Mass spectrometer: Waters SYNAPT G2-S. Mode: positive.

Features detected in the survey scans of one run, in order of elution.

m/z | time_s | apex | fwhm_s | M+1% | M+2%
325.127 | 375 | 1.5e3 | 32 | - | -
249.147 | 375 | 1.2e3 | 57 | - | -
185.115 | 375 | 7.7e2 | 45 | - | -
351.177 | 375 | 6.8e2 | 34 | - | -
171.117 | 380 | 1.5e3 | 69 | - | -
129.069 | 380 | 1.5e3 | 36 | - | -
175.148 | 380 | 1.4e3 | 57 | - | -
177.127 | 380 | 1.3e3 | 73 | - | -
157.101 | 380 | 1.0e3 | 86 | - | -
154.966 | 380 | 9.4e2 | 41 | - | -
141.070 | 380 | 7.2e2 | 69 | - | -
155.085 | 380 | 6.8e2 | 49 | - | -
193.122 | 384 | 1.6e3 | 74 | - | -
143.085 | 384 | 1.6e3 | 41 | - | -
109.101 | 384 | 1.5e3 | 69 | - | -
195.138 | 384 | 1.1e3 | 41 | - | -
249.184 | 384 | 9.9e2 | 78 | - | -
217.122 | 384 | 9.2e2 | 37 | - | -
395.238 | 384 | 8.8e2 | 69 | - | -
393.224 | 384 | 8.0e2 | 69 | - | -
301.074 | 384 | 7.4e2 | 80 | - | -
305.174 | 388 | 1.8e3 | 37 | - | -
399.198 | 388 | 1.7e3 | 25 | - | -
549.264 | 388 | 1.6e3 | 37 | - | -
175.111 | 388 | 1.5e3 | 34 | - | -
162.112 | 388 | 1.3e3 | 29 | - | -
463.191 | 388 | 1.2e3 | 45 | - | -
363.178 | 388 | 1.2e3 | 37 | - | -
315.230 | 388 | 1.1e3 | 29 | - | -
163.111 | 388 | 1.1e3 | 25 | - | -
411.232 | 388 | 9.3e2 | 32 | - | -
307.153 | 388 | 9.2e2 | 70 | - | -
169.102 | 388 | 5.5e2 | 45 | - | -
437.176 | 392 | 1.7e3 | 34 | - | -
273.220 | 392 | 8.5e2 | 41 | - | -
205.122 | 392 | 8.4e2 | 86 | - | -
183.117 | 392 | 5.9e2 | 62 | - | -
177.091 | 396 | 1.8e3 | 24 | - | -
217.158 | 396 | 1.2e3 | 69 | - | -
261.146 | 396 | 1.1e3 | 69 | - | -
319.151 | 396 | 1.1e3 | 45 | - | -
293.172 | 396 | 8.5e2 | 45 | - | -
173.096 | 396 | 8.4e2 | 52 | - | -
179.143 | 396 | 6.1e2 | 29 | - | -
235.169 | 400 | 1.3e3 | 42 | - | -
277.215 | 400 | 1.1e3 | 34 | - | -
301.075 | 400 | 8.5e2 | 41 | - | -
446.288 | 404 | 1.4e3 | 12 | - | -
373.196 | 404 | 6.5e2 | 40 | - | -
273.183 | 409 | 1.3e3 | 34 | - | -
589.295 | 409 | 1.0e3 | 28 | - | -
319.189 | 409 | 8.8e2 | 41 | - | -
414.268 | 409 | 6.6e2 | 81 | - | -
377.193 | 409 | 6.1e2 | 29 | - | -
263.162 | 412 | 1.4e3 | 57 | - | -
391.208 | 412 | 1.4e3 | 41 | - | -
533.234 | 412 | 5.4e2 | 20 | - | -
365.193 | 417 | 1.5e3 | 24 | - | -
487.229 | 417 | 1.2e3 | 29 | - | -
283.241 | 417 | 1.1e3 | 37 | - | -
347.184 | 417 | 8.3e2 | 40 | - | -
137.097 | 417 | 7.8e2 | 17 | - | -
137.132 | 417 | 7.0e2 | 28 | - | -
325.162 | 417 | 6.0e2 | 32 | - | -
229.157 | 417 | 5.9e2 | 28 | - | -
319.226 | 417 | 4.9e2 | 56 | - | -
291.195 | 417 | 4.5e2 | 33 | - | -
291.156 | 421 | 1.4e3 | 49 | - | -
185.132 | 421 | 1.3e3 | 66 | - | -
523.248 | 421 | 1.2e3 | 32 | - | -
305.172 | 421 | 1.2e3 | 28 | - | -
207.137 | 421 | 1.1e3 | 20 | - | -
227.179 | 421 | 1.0e3 | 24 | - | -
395.165 | 421 | 6.6e2 | 20 | - | -
191.142 | 421 | 6.6e2 | 33 | - | -
537.262 | 421 | 6.1e2 | 53 | - | -
377.229 | 424 | 1.1e3 | 33 | - | -
287.199 | 424 | 4.6e2 | 24 | - | -
163.148 | 429 | 1.7e3 | 37 | - | -
331.151 | 429 | 4.9e2 | 28 | - | -
243.210 | 429 | 4.0e2 | 32 | - | -
464.282 | 432 | 1.0e3 | 16 | - | -
247.166 | 432 | 4.1e2 | 31 | - | -
147.081 | 432 | 2.6e2 | 28 | - | -
181.121 | 432 | 2.5e2 | 31 | - | -
236.938 | 437 | 4.0e2 | 35 | - | -
101.965 | 437 | 3.9e2 | 87 | - | -
221.153 | 441 | 1.2e3 | 20 | - | -
495.255 | 441 | 6.8e2 | 20 | - | -
335.183 | 441 | 6.4e2 | 40 | - | -
181.072 | 441 | 3.7e2 | 49 | - | -
179.144 | 441 | 2.3e2 | 56 | - | -
481.274 | 441 | 2.2e2 | 23 | - | -
295.187 | 441 | 1.9e2 | 31 | - | -
419.202 | 445 | 1.7e3 | 23 | - | -
519.255 | 445 | 5.0e2 | 44 | - | -
149.060 | 445 | 3.5e2 | 36 | - | -
226.159 | 445 | 2.7e2 | 43 | - | -
121.065 | 449 | 3.1e2 | 28 | - | -
197.916 | 449 | 3.0e2 | 23 | - | -
537.299 | 452 | 1.6e3 | 12 | - | -
405.223 | 452 | 1.5e3 | 15 | - | -
178.123 | 452 | 2.9e2 | 61 | - | -
323.182 | 457 | 1.2e3 | 13 | - | -
191.107 | 457 | 6.3e2 | 16 | - | -
132.055 | 457 | 5.5e2 | 28 | - | -
233.152 | 457 | 4.2e2 | 35 | - | -
233.076 | 457 | 3.1e2 | 33 | - | -
289.126 | 457 | 2.4e2 | 20 | - | -
379.245 | 457 | 2.1e2 | 39 | - | -
165.114 | 457 | 1.9e2 | 39 | - | -
319.188 | 460 | 4.2e2 | 31 | - | -
207.110 | 460 | 3.3e2 | 56 | - | -
277.177 | 460 | 3.0e2 | 67 | - | -
351.254 | 465 | 1.1e3 | 23 | - | -
112.967 | 465 | 5.6e2 | 80 | - | -
116.969 | 465 | 3.0e2 | 23 | - | -
153.066 | 465 | 3.0e2 | 44 | - | -
221.115 | 465 | 2.9e2 | 64 | - | -
145.954 | 465 | 2.7e2 | 76 | - | -
217.886 | 469 | 2.8e2 | 52 | - | -
104.071 | 469 | 2.4e2 | 43 | - | -
359.236 | 469 | 2.1e2 | 23 | - | -
105.070 | 473 | 1.7e3 | 20 | - | -
251.163 | 473 | 6.5e2 | 41 | - | -
332.316 | 473 | 6.3e2 | 31 | - | -
293.172 | 473 | 6.1e2 | 33 | - | -
100.014 | 473 | 3.8e2 | 15 | - | -
104.954 | 473 | 2.9e2 | 36 | - | -
337.197 | 473 | 2.7e2 | 35 | - | -
143.981 | 477 | 6.5e2 | 84 | - | -
133.975 | 477 | 5.0e2 | 109 | - | -
116.963 | 477 | 3.3e2 | 35 | - | -
125.971 | 477 | 3.3e2 | 43 | - | -
119.957 | 477 | 2.6e2 | 56 | - | -
145.982 | 477 | 1.8e2 | 31 | - | -
308.205 | 477 | 1.6e2 | 23 | - | -
186.185 | 480 | 1.0e3 | 24 | - | -
253.141 | 480 | 6.1e2 | 20 | - | -
293.207 | 480 | 6.0e2 | 39 | - | -
167.986 | 480 | 3.6e2 | 116 | - | -
174.090 | 480 | 3.3e2 | 35 | - | -
122.097 | 480 | 2.1e2 | 51 | - | -
149.083 | 480 | 1.5e2 | 28 | - | -
259.166 | 485 | 1.0e3 | 16 | - | -
381.221 | 485 | 3.3e2 | 36 | - | -
145.104 | 485 | 2.2e2 | 31 | - | -
140.975 | 485 | 1.6e2 | 39 | - | -
140.994 | 488 | 8.3e2 | 16 | - | -
102.955 | 488 | 7.4e2 | 107 | - | -
335.217 | 488 | 7.0e2 | 16 | - | -
466.296 | 488 | 6.5e2 | 31 | - | -
152.070 | 488 | 2.3e2 | 56 | - | -
261.183 | 488 | 2.2e2 | 24 | - | -
367.244 | 493 | 1.7e3 | 23 | - | -
351.212 | 493 | 1.2e3 | 23 | - | -
385.178 | 493 | 4.6e2 | 33 | - | -
142.990 | 493 | 3.8e2 | 56 | - | -
235.130 | 493 | 2.6e2 | 41 | - | -
321.239 | 493 | 2.4e2 | 31 | - | -
135.971 | 493 | 1.6e2 | 31 | - | -
215.889 | 496 | 7.8e2 | 112 | - | -
143.959 | 496 | 6.7e2 | 132 | - | -
284.813 | 496 | 3.7e2 | 28 | - | -
137.965 | 496 | 3.3e2 | 79 | - | -
125.108 | 496 | 3.2e2 | 48 | - | -
289.125 | 496 | 3.0e2 | 36 | - | -
109.969 | 496 | 2.5e2 | 56 | - | -
280.096 | 496 | 2.1e2 | 56 | - | -
117.960 | 501 | 1.3e3 | 140 | - | -
436.344 | 501 | 1.1e3 | 20 | - | -
393.222 | 501 | 4.8e2 | 15 | - | -
217.884 | 501 | 4.1e2 | 28 | - | -
193.130 | 501 | 3.7e2 | 56 | - | -
133.930 | 501 | 3.4e2 | 64 | - | -
247.166 | 501 | 2.9e2 | 39 | - | -
158.097 | 501 | 2.8e2 | 64 | - | -
101.509 | 501 | 2.0e2 | 48 | - | -
100.510 | 505 | 1.0e3 | 105 | - | -
304.298 | 505 | 1.0e3 | 20 | - | -
319.222 | 505 | 4.4e2 | 20 | - | -
181.073 | 505 | 4.3e2 | 33 | - | -
116.972 | 505 | 4.0e2 | 100 | - | -
123.092 | 505 | 3.9e2 | 28 | - | -
133.064 | 508 | 1.3e3 | 132 | - | -
126.960 | 508 | 1.2e3 | 112 | - | -
365.228 | 508 | 4.9e2 | 25 | - | -
361.148 | 508 | 3.9e2 | 36 | - | -
156.042 | 508 | 3.6e2 | 48 | - | -
148.087 | 508 | 2.4e2 | 48 | - | -
263.198 | 513 | 8.8e2 | 20 | - | -
282.278 | 513 | 8.1e2 | 28 | - | -
138.979 | 513 | 4.7e2 | 12 | - | -
335.218 | 516 | 1.6e3 | 25 | - | -
165.991 | 516 | 9.6e2 | 105 | - | -
395.240 | 521 | 1.1e3 | 23 | - | -
277.213 | 524 | 1.8e3 | 20 | - | -
735.418 | 524 | 1.5e3 | 28 | - | -
570.332 | 524 | 1.2e3 | 28 | - | -
279.192 | 524 | 9.8e2 | 20 | - | -
133.086 | 524 | 6.2e2 | 33 | - | -
600.681 | 524 | 5.4e2 | 37 | - | -
243.884 | 529 | 7.7e2 | 124 | - | -
177.113 | 533 | 5.7e2 | 188 | - | -
221.138 | 533 | 4.8e2 | 32 | - | -
453.289 | 536 | 8.9e2 | 15 | - | -
101.964 | 536 | 4.8e2 | 60 | - | -
431.278 | 541 | 8.5e2 | 20 | - | -
602.362 | 541 | 8.3e2 | 28 | - | -
273.168 | 541 | 7.6e2 | 40 | - | -
751.511 | 541 | 7.5e2 | 28 | - | -
619.434 | 544 | 1.0e3 | 20 | - | -
663.460 | 544 | 9.4e2 | 21 | - | -
443.298 | 544 | 3.4e2 | 52 | - | -
368.424 | 549 | 1.1e3 | 25 | - | -
575.407 | 549 | 5.9e2 | 24 | - | -
489.821 | 549 | 5.3e2 | 17 | - | -
531.384 | 553 | 7.7e2 | 33 | - | -
519.320 | 553 | 4.0e2 | 25 | - | -
174.091 | 553 | 3.2e2 | 37 | - | -
473.343 | 558 | 1.8e3 | 12 | - | -
305.244 | 558 | 1.1e3 | 25 | - | -
562.364 | 561 | 6.2e2 | 25 | - | -
535.322 | 561 | 5.9e2 | 20 | - | -
518.340 | 561 | 5.8e2 | 15 | - | -
346.787 | 561 | 5.3e2 | 45 | - | -
333.275 | 561 | 5.3e2 | 36 | - | -
622.469 | 561 | 5.3e2 | 24 | - | -
285.203 | 561 | 5.1e2 | 104 | - | -
780.543 | 561 | 4.6e2 | 20 | - | -
307.223 | 561 | 4.3e2 | 20 | - | -
258.821 | 561 | 4.2e2 | 76 | - | -
824.573 | 561 | 4.0e2 | 15 | - | -
245.880 | 561 | 3.6e2 | 44 | - | -
411.117 | 561 | 3.1e2 | 36 | - | -
100.076 | 561 | 2.8e2 | 48 | - | -
164.082 | 561 | 2.6e2 | 37 | - | -
501.372 | 565 | 9.5e2 | 15 | - | -
496.330 | 565 | 8.3e2 | 15 | - | -
220.112 | 565 | 7.2e2 | 81 | - | -
355.245 | 565 | 5.0e2 | 28 | - | -
104.071 | 565 | 3.7e2 | 101 | - | -
181.072 | 565 | 3.4e2 | 61 | - | -
462.688 | 565 | 3.2e2 | 48 | - | -
647.466 | 569 | 1.8e3 | 17 | - | -
359.104 | 569 | 1.3e3 | 36 | - | -
474.316 | 569 | 7.6e2 | 17 | - | -
595.343 | 569 | 5.3e2 | 21 | - | -
289.150 | 569 | 5.2e2 | 24 | - | -
343.073 | 569 | 5.0e2 | 16 | - | -
692.498 | 569 | 4.2e2 | 28 | - | -
168.113 | 569 | 3.9e2 | 187 | - | -
137.071 | 569 | 3.3e2 | 45 | - | -
338.340 | 569 | 3.1e2 | 28 | - | -
349.183 | 569 | 3.0e2 | 40 | - | -
351.253 | 569 | 2.6e2 | 53 | - | -
261.109 | 573 | 1.4e3 | 132 | - | -
114.066 | 573 | 1.1e3 | 97 | - | -
427.301 | 573 | 1.0e3 | 28 | - | -
339.250 | 573 | 9.9e2 | 23 | - | -
329.229 | 573 | 8.3e2 | 21 | - | -
664.515 | 573 | 6.1e2 | 20 | - | -
226.158 | 573 | 5.6e2 | 93 | - | -
302.079 | 573 | 4.3e2 | 128 | - | -
151.086 | 573 | 3.4e2 | 64 | - | -
153.066 | 573 | 3.3e2 | 43 | - | -
136.048 | 573 | 3.2e2 | 104 | - | -
283.264 | 573 | 2.1e2 | 40 | - | -
487.357 | 578 | 1.3e3 | 32 | - | -
413.286 | 578 | 1.2e3 | 20 | - | -
236.167 | 578 | 1.1e3 | 52 | - | -
377.323 | 578 | 1.0e3 | 20 | - | -
415.279 | 578 | 8.0e2 | 20 | - | -
258.279 | 578 | 7.0e2 | 92 | - | -
185.889 | 578 | 4.6e2 | 71 | - | -
303.104 | 578 | 3.9e2 | 115 | - | -
241.179 | 578 | 3.9e2 | 23 | - | -
360.361 | 578 | 3.2e2 | 81 | - | -
145.955 | 578 | 3.1e2 | 51 | - | -
325.233 | 578 | 2.6e2 | 35 | - | -
179.117 | 578 | 2.4e2 | 64 | - | -
269.208 | 578 | 2.1e2 | 28 | - | -
199.180 | 581 | 1.2e3 | 251 | - | -
252.875 | 581 | 9.9e2 | 81 | - | -
609.360 | 581 | 9.4e2 | 28 | - | -
362.761 | 581 | 6.5e2 | 53 | - | -
373.218 | 581 | 4.3e2 | 76 | - | -
232.811 | 581 | 3.9e2 | 56 | - | -
429.313 | 581 | 3.7e2 | 48 | - | -
153.103 | 581 | 3.1e2 | 36 | - | -
293.172 | 581 | 3.1e2 | 32 | - | -
449.194 | 581 | 3.1e2 | 37 | - | -
218.834 | 581 | 2.9e2 | 31 | - | -
160.097 | 581 | 2.8e2 | 56 | - | -
174.102 | 581 | 2.7e2 | 215 | - | -
282.221 | 586 | 1.4e3 | 56 | - | -
360.242 | 586 | 1.2e3 | 92 | - | -
166.084 | 586 | 1.1e3 | 69 | - | -
284.814 | 586 | 9.6e2 | 69 | - | -
315.177 | 586 | 9.6e2 | 179 | - | -
353.266 | 586 | 7.4e2 | 16 | - | -
300.787 | 586 | 6.6e2 | 45 | - | -
178.123 | 586 | 5.0e2 | 35 | - | -
242.847 | 586 | 4.3e2 | 53 | - | -
114.091 | 586 | 4.2e2 | 104 | - | -
388.848 | 586 | 3.9e2 | 68 | - | -
445.166 | 586 | 3.7e2 | 48 | - | -
204.124 | 586 | 3.3e2 | 64 | - | -
335.256 | 586 | 3.0e2 | 28 | - | -
120.081 | 586 | 2.7e2 | 40 | - | -
844.680 | 586 | 2.7e2 | 28 | - | -
299.182 | 586 | 2.7e2 | 23 | - | -
338.107 | 586 | 2.6e2 | 45 | - | -
358.744 | 586 | 2.5e2 | 52 | - | -
138.091 | 586 | 2.4e2 | 28 | - | -
161.107 | 586 | 2.2e2 | 56 | - | -
250.177 | 589 | 1.5e3 | 16 | - | -
216.836 | 589 | 1.2e3 | 84 | - | -
413.321 | 589 | 1.1e3 | 40 | - | -
271.187 | 589 | 8.4e2 | 135 | - | -
352.801 | 589 | 8.4e2 | 28 | - | -
549.409 | 589 | 7.4e2 | 20 | - | -
304.299 | 589 | 4.6e2 | 84 | - | -
258.276 | 589 | 3.9e2 | 28 | - | -
262.113 | 589 | 3.6e2 | 48 | - | -
316.761 | 589 | 3.3e2 | 60 | - | -
201.073 | 593 | 1.2e3 | 115 | - | -
368.774 | 593 | 7.0e2 | 36 | - | -
336.837 | 593 | 6.8e2 | 92 | - | -
605.394 | 593 | 6.3e2 | 28 | - | -
136.022 | 593 | 5.9e2 | 76 | - | -
349.271 | 593 | 5.3e2 | 23 | - | -
162.112 | 593 | 3.7e2 | 92 | - | -
404.825 | 593 | 3.2e2 | 64 | - | -
141.067 | 593 | 3.0e2 | 20 | - | -
190.911 | 593 | 3.0e2 | 20 | - | -
287.146 | 593 | 2.8e2 | 56 | - | -
436.763 | 593 | 2.8e2 | 23 | - | -
163.086 | 593 | 2.4e2 | 25 | - | -
138.055 | 593 | 2.1e2 | 28 | - | -
361.146 | 597 | 1.1e3 | 119 | - | -
561.355 | 597 | 4.7e2 | 36 | - | -
245.135 | 597 | 3.8e2 | 109 | - | -
540.798 | 597 | 3.5e2 | 95 | - | -
234.893 | 597 | 2.5e2 | 28 | - | -
230.142 | 601 | 1.1e3 | 231 | - | -
213.146 | 601 | 8.9e2 | 112 | - | -
301.161 | 601 | 8.3e2 | 251 | - | -
289.125 | 601 | 7.6e2 | 84 | - | -
350.255 | 601 | 5.4e2 | 68 | - | -
124.076 | 601 | 4.1e2 | 76 | - | -
191.129 | 601 | 3.7e2 | 104 | - | -
262.179 | 601 | 2.8e2 | 61 | - | -
301.074 | 606 | 1.6e3 | 81 | - | -
230.247 | 606 | 1.1e3 | 116 | - | -
337.104 | 606 | 1.1e3 | 16 | - | -
402.357 | 606 | 5.6e2 | 251 | - | -
305.156 | 606 | 5.1e2 | 89 | - | -
216.129 | 606 | 4.4e2 | 71 | - | -
488.779 | 606 | 3.8e2 | 59 | - | -
251.125 | 606 | 3.2e2 | 48 | - | -
127.087 | 606 | 3.0e2 | 33 | - | -
148.112 | 606 | 2.9e2 | 84 | - | -
258.139 | 606 | 2.7e2 | 33 | - | -
164.144 | 606 | 2.5e2 | 36 | - | -
271.115 | 606 | 2.5e2 | 61 | - | -
359.201 | 606 | 2.2e2 | 59 | - | -
273.094 | 609 | 1.4e3 | 256 | - | -
245.099 | 609 | 1.0e3 | 140 | - | -
243.120 | 609 | 1.0e3 | 109 | - | -
320.862 | 609 | 7.5e2 | 81 | - | -
215.089 | 609 | 6.7e2 | 81 | - | -
229.068 | 609 | 4.2e2 | 127 | - | -
343.171 | 609 | 3.9e2 | 198 | - | -
248.868 | 609 | 3.7e2 | 33 | - | -
313.162 | 609 | 3.4e2 | 104 | - | -
241.177 | 609 | 2.9e2 | 84 | - | -
308.206 | 609 | 2.9e2 | 192 | - | -
401.210 | 609 | 2.6e2 | 28 | - | -
612.183 | 609 | 2.5e2 | 63 | - | -
182.894 | 609 | 2.5e2 | 56 | - | -
383.311 | 614 | 1.7e3 | 15 | - | -
495.336 | 614 | 1.1e3 | 25 | - | -
397.291 | 614 | 9.3e2 | 20 | - | -
239.088 | 614 | 6.0e2 | 132 | - | -
255.122 | 614 | 4.2e2 | 40 | - | -
684.198 | 614 | 3.5e2 | 64 | - | -
261.146 | 614 | 2.4e2 | 41 | - | -
180.101 | 614 | 2.1e2 | 23 | - | -
268.849 | 617 | 9.3e2 | 112 | - | -
405.171 | 617 | 7.2e2 | 79 | - | -
313.234 | 617 | 4.4e2 | 28 | - | -
802.794 | 617 | 2.3e2 | 48 | - | -
237.168 | 617 | 2.1e2 | 41 | - | -
307.185 | 617 | 1.8e2 | 31 | - | -
472.810 | 621 | 4.4e2 | 52 | - | -
284.823 | 621 | 4.3e2 | 123 | - | -
232.128 | 621 | 3.7e2 | 33 | - | -
249.047 | 621 | 2.4e2 | 36 | - | -
178.121 | 625 | 4.6e2 | 16 | - | -
